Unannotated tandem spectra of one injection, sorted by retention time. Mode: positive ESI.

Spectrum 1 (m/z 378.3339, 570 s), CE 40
>15%:
215.410 215.436 300.966

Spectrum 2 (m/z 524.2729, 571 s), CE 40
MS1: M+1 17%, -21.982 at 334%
>15%:
124.938 167.980 184.074 463.219 524.272
<15%:
62.982 86.097 125.000 142.948 185.077 185.990 186.078 300.955 464.223 465.238

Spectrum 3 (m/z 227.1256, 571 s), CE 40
>15%:
90.977 158.964

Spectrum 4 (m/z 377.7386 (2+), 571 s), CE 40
>15%:
214.879 214.917 214.956 221.667 221.688

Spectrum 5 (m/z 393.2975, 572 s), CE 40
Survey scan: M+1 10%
>15%:
319.195 337.205 393.298
<15%:
56.966 71.953 97.968 98.976 110.976 128.986 300.958 320.198 324.892 325.207 337.253 338.210 351.223 355.218 360.221

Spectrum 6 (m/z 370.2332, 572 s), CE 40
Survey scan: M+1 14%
>15%:
73.047 90.977 91.058 285.010 302.246 355.070
<15%:
107.052 133.086 204.065 267.002 268.978 296.072 300.977 303.250

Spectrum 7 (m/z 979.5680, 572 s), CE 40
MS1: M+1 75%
>15%:
215.810 979.573
<15%:
73.875 108.844 119.041 215.785 246.264 300.940 300.975 319.195 337.205 717.334

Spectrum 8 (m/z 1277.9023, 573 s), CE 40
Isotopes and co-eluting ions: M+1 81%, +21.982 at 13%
>15%:
125.000 184.073 496.340 782.569
<15%:
98.985 104.107 783.574 1277.904

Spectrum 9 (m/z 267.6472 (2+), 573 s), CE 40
>15%:
55.055 57.071 69.071 71.086 81.071 83.086 86.097 95.086 97.066 97.102 100.076 104.107 111.117 112.991 114.092 121.101 129.525 135.117 138.530 148.532 149.133 157.538 184.074 233.227 251.237 258.642 267.648 276.653
<15%:
56.966 67.055 107.086 109.102 111.081 120.519 131.002 164.546

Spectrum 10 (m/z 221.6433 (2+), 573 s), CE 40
>15%:
58.066 90.977
<15%:
59.069 62.575 67.055 74.061 81.070 95.086 96.081 109.102 123.117 138.091 148.076 160.076 162.128 300.950

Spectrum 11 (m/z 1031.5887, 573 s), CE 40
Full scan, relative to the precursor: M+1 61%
>15%:
109.147 205.179 213.779 234.013 247.987 300.938 300.992 301.001 403.403 710.854 736.640 963.599 1001.051

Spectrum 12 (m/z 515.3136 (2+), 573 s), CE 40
>15%:
86.097 104.107 515.314
<15%:
105.111 125.000 136.931 154.942 162.947 180.957 184.074 198.969 213.374 240.100 313.272 449.198 478.329 485.777 486.279 926.518

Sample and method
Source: Triticum aestivum
Mass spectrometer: Thermo Q Exactive HF-X Orbitrap
This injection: strain: Zhengmai 7698; material: grain; method: positive polarity, C18; extract: 80% methanol; sample source: wheat grains; cultivar: ZM7698
Project: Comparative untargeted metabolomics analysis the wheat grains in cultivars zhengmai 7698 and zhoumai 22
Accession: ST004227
